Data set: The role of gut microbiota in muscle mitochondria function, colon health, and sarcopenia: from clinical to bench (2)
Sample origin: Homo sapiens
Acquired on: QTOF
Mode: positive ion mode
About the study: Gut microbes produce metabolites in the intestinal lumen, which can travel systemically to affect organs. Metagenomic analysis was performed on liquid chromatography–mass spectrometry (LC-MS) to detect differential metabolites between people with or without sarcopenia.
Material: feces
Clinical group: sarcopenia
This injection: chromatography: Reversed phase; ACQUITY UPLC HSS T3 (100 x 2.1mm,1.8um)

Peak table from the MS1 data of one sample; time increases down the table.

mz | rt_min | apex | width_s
285.130 | 3.53 | 4.0e2 | 17
77.039 | 3.53 | 3.9e2 | 13
163.112 | 3.53 | 3.4e2 | 4
604.359 | 3.55 | 8.0e2 | 7
360.213 | 3.55 | 3.6e2 | 4
251.126 | 3.56 | 9.9e2 | 15
313.156 | 3.56 | 4.6e2 | 3
239.089 | 3.56 | 4.1e2 | 4
133.102 | 3.56 | 3.0e2 | 3
253.144 | 3.57 | 9.8e2 | 3
249.110 | 3.57 | 9.5e2 | 8
124.076 | 3.57 | 7.9e2 | 3
135.117 | 3.57 | 7.2e2 | 3
195.138 | 3.57 | 4.7e2 | 5
169.086 | 3.57 | 2.6e2 | 3
275.089 | 3.58 | 8.4e2 | 3
193.084 | 3.58 | 3.0e2 | 2
221.081 | 3.58 | 4.2e2 | 2
269.175 | 3.59 | 6.2e2 | 3
180.048 | 3.59 | 5.9e2 | 2
441.306 | 3.59 | 3.7e2 | 3
472.244 | 3.59 | 3.2e2 | 5
336.083 | 3.60 | 7.4e2 | 3
381.188 | 3.60 | 5.2e2 | 5
318.133 | 3.60 | 5.0e2 | 2
255.121 | 3.60 | 3.6e2 | 23
294.206 | 3.60 | 3.3e2 | 2
243.120 | 3.60 | 2.7e2 | 4
331.128 | 3.61 | 7.7e2 | 4
262.981 | 3.61 | 4.9e2 | 6
153.091 | 3.61 | 4.6e2 | 36
137.060 | 3.61 | 3.6e2 | 6
344.206 | 3.62 | 1.3e3 | 4
453.343 | 3.62 | 7.3e2 | 3
379.173 | 3.62 | 3.8e2 | 3
345.188 | 3.62 | 3.5e2 | 2
266.138 | 3.62 | 3.2e2 | 2
442.269 | 3.63 | 1.6e3 | 3
342.201 | 3.63 | 1.0e3 | 3
126.091 | 3.63 | 3.9e2 | 4
475.324 | 3.63 | 3.7e2 | 2
401.275 | 3.63 | 2.8e2 | 2
107.967 | 3.63 | 2.8e2 | 5
195.102 | 3.63 | 3.6e2 | 31
137.096 | 3.63 | 3.3e2 | 8
262.159 | 3.63 | 3.3e2 | 5
360.213 | 3.63 | 3.0e2 | 3
301.128 | 3.64 | 7.3e2 | 3
167.070 | 3.64 | 4.3e2 | 3
241.105 | 3.65 | 6.6e2 | 12
280.166 | 3.65 | 6.1e2 | 5
141.091 | 3.65 | 5.0e2 | 43
309.179 | 3.65 | 3.7e2 | 2
404.181 | 3.66 | 9.5e2 | 6
209.080 | 3.66 | 6.3e2 | 3
93.070 | 3.66 | 5.6e2 | 47
337.163 | 3.66 | 3.7e2 | 6
257.139 | 3.66 | 3.5e2 | 5
295.115 | 3.66 | 3.2e2 | 5
427.208 | 3.66 | 3.0e2 | 2
121.102 | 3.66 | 2.9e2 | 11
167.106 | 3.67 | 1.3e3 | 38
87.044 | 3.67 | 8.6e2 | 18
95.049 | 3.67 | 6.2e2 | 29
109.065 | 3.67 | 5.9e2 | 30
205.017 | 3.67 | 5.7e2 | 2
107.049 | 3.67 | 3.8e2 | 28
83.050 | 3.67 | 3.1e2 | 2
130.159 | 3.67 | 2.7e2 | 14
433.237 | 3.68 | 1.6e3 | 3
182.081 | 3.68 | 1.1e3 | 3
164.070 | 3.68 | 7.2e2 | 2
125.026 | 3.68 | 2.9e2 | 13
374.228 | 3.68 | 8.2e2 | 4
361.112 | 3.68 | 5.2e2 | 2
211.133 | 3.69 | 1.6e3 | 5
179.107 | 3.69 | 8.6e2 | 24
388.233 | 3.69 | 5.0e2 | 3
119.086 | 3.69 | 3.6e2 | 3
318.184 | 3.69 | 3.2e2 | 3
157.974 | 3.69 | 3.1e2 | 16
268.133 | 3.70 | 1.7e3 | 3
225.111 | 3.70 | 1.2e3 | 22
251.107 | 3.70 | 5.8e2 | 3
243.122 | 3.70 | 5.7e2 | 4
274.163 | 3.70 | 3.2e2 | 6
105.070 | 3.70 | 3.1e2 | 5
265.105 | 3.71 | 1.4e3 | 4
207.100 | 3.71 | 8.1e2 | 43
500.274 | 3.71 | 5.0e2 | 5
151.075 | 3.71 | 4.4e2 | 34
67.054 | 3.71 | 3.3e2 | 5
269.137 | 3.72 | 6.7e2 | 28
331.129 | 3.72 | 4.3e2 | 2
193.122 | 3.73 | 8.5e2 | 6
215.127 | 3.73 | 3.3e2 | 9
125.059 | 3.73 | 3.0e2 | 5
133.102 | 3.73 | 6.2e2 | 6
177.948 | 3.73 | 3.4e2 | 11
270.181 | 3.74 | 5.3e2 | 3
